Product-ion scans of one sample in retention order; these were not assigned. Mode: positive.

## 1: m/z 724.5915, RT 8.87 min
mz,intensity
724.6022,100
369.3509,26
370.3542,19
371.3611,13
707.5096,10
689.5750,5
664.4567,4
707.5731,3
355.1838,3
671.5820,2

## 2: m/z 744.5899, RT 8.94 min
mz,intensity
744.5866,100
369.3510,46
727.5658,13
197.0800,7
359.2223,3
709.5952,3

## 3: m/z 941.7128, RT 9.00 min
mz,intensity
941.6995,100
184.0723,99
685.5649,25
881.5891,5

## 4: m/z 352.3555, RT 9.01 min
mz,intensity
352.3572,100
74.0976,86

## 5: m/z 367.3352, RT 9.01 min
mz,intensity
88.1133,100
89.1166,34
367.3380,10

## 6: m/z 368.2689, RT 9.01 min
mz,intensity
88.1131,100
368.2679,79
89.1156,54
90.1182,8
323.3150,6
102.0918,5
266.9772,5

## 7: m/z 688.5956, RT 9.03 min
mz,intensity
688.5880,100
369.3521,22
671.5365,18
392.2906,14
393.2871,13
303.1965,11
391.2815,6
370.3687,5
280.1548,5
409.3063,4

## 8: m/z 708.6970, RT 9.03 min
mz,intensity
708.6962,100
59.0629,8
369.3500,7
88.1130,6
593.5302,5
691.5969,3
385.3409,3
386.3596,3
430.2460,2
368.3308,2

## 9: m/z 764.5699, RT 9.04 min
mz,intensity
369.3511,100
617.1768,86
579.5336,73
102.1284,18
616.1755,18
747.5864,15
687.5751,10
413.2673,7
301.2175,7
729.6140,6

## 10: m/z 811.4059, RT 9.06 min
mz,intensity
811.4031,100
709.3753,27
184.0718,12
185.0767,2
794.5577,1

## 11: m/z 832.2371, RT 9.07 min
mz,intensity
832.2383,100
355.0687,17
281.0498,5
773.5033,5
649.5145,4
429.0893,3
221.0833,3
503.1066,2
341.0186,2
415.0412,2

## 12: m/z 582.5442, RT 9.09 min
mz,intensity
309.2761,100
582.5467,96
337.3062,43
281.2491,34
302.1463,18
303.1460,15
304.1550,14
301.1431,10
565.5641,9
565.5295,4

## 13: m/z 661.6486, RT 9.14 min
mz,intensity
626.6124,100
661.6484,15
301.1423,10
346.3369,7
360.3514,6

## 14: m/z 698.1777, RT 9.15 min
mz,intensity
638.1535,100
698.1772,62
594.1680,16
656.1727,12
521.1403,9

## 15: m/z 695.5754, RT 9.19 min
mz,intensity
695.5732,100
369.3510,53
580.5368,25
327.2323,5

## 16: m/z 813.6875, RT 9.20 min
mz,intensity
813.6789,100
184.0730,17
712.5697,14
711.3833,3
711.5703,2
796.5848,2
100.1118,2
310.3055,1
712.5277,1
811.0745,1

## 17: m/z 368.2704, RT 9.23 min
mz,intensity
88.1125,100
368.2697,60
89.1157,47
266.9769,15
159.1146,10
323.3162,10
146.1036,8
145.0997,8
160.1199,7
90.1183,5

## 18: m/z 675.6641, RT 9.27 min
mz,intensity
640.6253,100
360.3503,34
642.2822,12
675.6630,9
658.6368,8
642.0875,6
642.6659,6
642.4778,5
641.6852,4
638.5872,4

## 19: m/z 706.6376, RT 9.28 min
mz,intensity
369.3508,100
671.5744,28
367.3364,8
303.2315,7

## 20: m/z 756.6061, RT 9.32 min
mz,intensity
756.6052,100
696.5845,29
337.2397,13
397.2921,1

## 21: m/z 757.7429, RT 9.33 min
mz,intensity
757.7409,100
697.5887,79
337.2417,22
100.1131,21
338.2451,18
696.5786,4

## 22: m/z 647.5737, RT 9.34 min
mz,intensity
647.5728,100
369.3522,19
279.2325,7
359.2931,3
367.3296,2
371.2931,1
441.2813,1
243.2177,1
385.3012,1
287.2758,1

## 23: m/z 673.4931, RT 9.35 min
mz,intensity
638.6158,100
303.2310,25
370.3535,22
371.3582,19
358.3412,16
369.3544,16
673.4929,9
638.6616,5

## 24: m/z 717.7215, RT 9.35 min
mz,intensity
59.0633,100
616.1747,49
640.6318,27
184.0752,21
640.6016,13
60.0826,9
360.3619,8
60.0671,6
369.3473,6
259.2137,5

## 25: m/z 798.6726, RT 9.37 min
mz,intensity
798.6750,100
391.2827,20
88.1130,12
680.6184,6
149.0228,3
279.1569,1
167.0314,1

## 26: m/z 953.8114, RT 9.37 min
mz,intensity
640.6310,100
675.6614,44
279.1620,33
658.6381,12
876.5817,9
205.0885,9
360.3529,8
918.7650,8
871.7673,7
149.0251,6

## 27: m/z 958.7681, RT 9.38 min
mz,intensity
680.6195,100
958.7729,73
301.1394,28
663.4540,5

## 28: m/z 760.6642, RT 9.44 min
mz,intensity
184.0723,100
74.0979,26
185.0758,6

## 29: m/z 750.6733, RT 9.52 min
mz,intensity
750.6719,100
88.1132,20
748.2759,1

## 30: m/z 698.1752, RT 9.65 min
mz,intensity
638.1548,100
698.1743,61
594.1662,15
656.1702,13
521.1375,10

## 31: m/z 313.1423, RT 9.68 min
mz,intensity
149.0226,100
91.0554,70
313.1439,57
205.0854,29
269.0383,9
226.9916,5
105.0314,5
278.2192,5
281.2350,4

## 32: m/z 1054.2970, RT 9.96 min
mz,intensity
1054.2939,100
355.0710,10
429.0860,6
503.1041,5
184.0729,4
281.0496,3
221.0832,2
1037.2484,1
577.1376,1
295.1037,1

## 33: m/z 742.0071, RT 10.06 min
mz,intensity
742.0058,100
577.8472,18
659.9299,10

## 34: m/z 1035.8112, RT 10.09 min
mz,intensity
1035.8025,100
975.7380,19
977.7404,14
950.7172,8
953.7593,2
59.0625,2
991.7252,2
901.7156,2
975.6506,1

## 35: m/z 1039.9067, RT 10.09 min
mz,intensity
1039.8986,100
184.0732,7
875.7088,7
986.7513,2
783.6587,2
979.6555,1
1022.7819,1
1022.7101,1
59.0620,1
979.7050,1

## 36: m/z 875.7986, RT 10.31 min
mz,intensity
578.5115,100
577.5081,94
858.7513,92
601.5096,86
602.5095,85
576.5001,81
579.5236,65
580.5231,51
575.4944,50
600.5037,38

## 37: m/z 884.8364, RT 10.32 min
mz,intensity
563.4975,100
866.8290,63
577.5151,34
611.5032,23
867.7339,21
575.5034,18
585.4795,15
599.5029,11
625.5180,9
264.2664,8

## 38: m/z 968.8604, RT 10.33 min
mz,intensity
968.8565,100
88.1133,14
373.2112,1
623.5040,1

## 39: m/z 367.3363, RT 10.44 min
mz,intensity
88.1131,100
89.1164,36
367.3353,20

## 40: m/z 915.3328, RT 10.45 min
mz,intensity
915.3284,100
611.8758,66
610.8694,64
612.8815,53
613.8884,27
609.8643,11
614.8928,4
912.4008,3

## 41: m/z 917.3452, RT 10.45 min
mz,intensity
917.3416,100
612.8826,96
613.8889,74
611.8774,29
614.8949,22
914.4164,5
610.9127,4

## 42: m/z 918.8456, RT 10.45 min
mz,intensity
613.8889,100
614.8928,60
612.8850,16
615.9008,11

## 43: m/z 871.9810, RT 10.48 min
mz,intensity
719.5770,100
854.7151,90
719.5430,55
575.5115,45
598.5082,42
784.5836,38
574.4877,37
575.4895,33
855.7367,30
837.7483,30

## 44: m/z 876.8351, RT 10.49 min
mz,intensity
603.5232,100
577.5092,99
602.5206,84
576.5046,81
579.5228,77
578.5195,73
859.7672,30
575.5003,29
601.5161,26
605.5381,8

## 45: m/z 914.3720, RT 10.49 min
mz,intensity
610.8712,100
609.8647,92
611.8771,85
612.8839,57
613.8902,24
608.8578,14
614.8914,4

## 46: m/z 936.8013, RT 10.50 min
mz,intensity
918.8611,100
936.8141,99
591.5311,16
614.6169,13
264.2702,7

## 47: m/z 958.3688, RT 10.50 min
mz,intensity
958.3693,100
59.0629,4
102.1277,3
611.8732,1
610.8611,1
613.8925,1

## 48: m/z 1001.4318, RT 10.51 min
mz,intensity
1001.4333,100
102.1282,14
656.5684,2
984.7964,2
919.2628,1
655.5624,1
652.5441,1
700.5485,1
920.5967,1
654.5623,1

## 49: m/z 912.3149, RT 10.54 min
mz,intensity
912.3138,100
608.8604,17
591.5319,17
607.8514,15
609.8671,15
610.8728,11
611.8790,9
612.8890,5
895.7767,4
625.5205,4

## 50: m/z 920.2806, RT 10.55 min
mz,intensity
615.8958,100
614.8928,79
613.8898,27

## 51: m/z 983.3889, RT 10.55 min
mz,intensity
983.3980,100
88.1128,11
920.5718,6
980.6205,3
356.0777,2
357.0585,2
980.7266,1

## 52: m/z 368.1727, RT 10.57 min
mz,intensity
88.1120,100
89.1155,52
90.1187,8
323.3084,6
259.2370,6
102.0887,5
199.9612,4
351.2261,4

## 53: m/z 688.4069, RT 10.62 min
mz,intensity
369.3512,100
671.5194,7

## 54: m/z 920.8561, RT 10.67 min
mz,intensity
920.8524,100
88.1123,10
577.5154,5
575.4989,5
603.5349,4
860.7720,1
615.8959,1
578.5133,1
623.4949,1
903.7360,1

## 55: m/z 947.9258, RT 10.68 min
mz,intensity
88.1130,100
643.9326,17
89.1153,14
644.9411,14
612.8828,6
611.8779,6
645.9471,4

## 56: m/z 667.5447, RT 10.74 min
mz,intensity
370.3549,100
369.3513,87
161.1333,5
147.1175,4
243.2117,4

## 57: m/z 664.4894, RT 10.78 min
mz,intensity
369.3515,100
608.3937,17
629.5238,11
496.2790,8
647.5322,8
646.5681,8
552.3436,7
629.5526,6
552.3201,5
495.2616,5

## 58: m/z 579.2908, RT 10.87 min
mz,intensity
301.1408,100
579.2903,20

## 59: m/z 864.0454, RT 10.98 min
mz,intensity
564.5398,100
563.5377,48
846.7972,19
590.5585,17
566.5570,14
604.5324,13
565.5503,8
562.5200,6
603.5362,6
592.5709,4

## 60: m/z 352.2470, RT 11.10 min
mz,intensity
74.0981,100
352.2464,39

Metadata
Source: Mus musculus
Sample: treatment: high-fat diet; material: plasma; strain: C57BL/6; time: 16 weeks of age
Dataset: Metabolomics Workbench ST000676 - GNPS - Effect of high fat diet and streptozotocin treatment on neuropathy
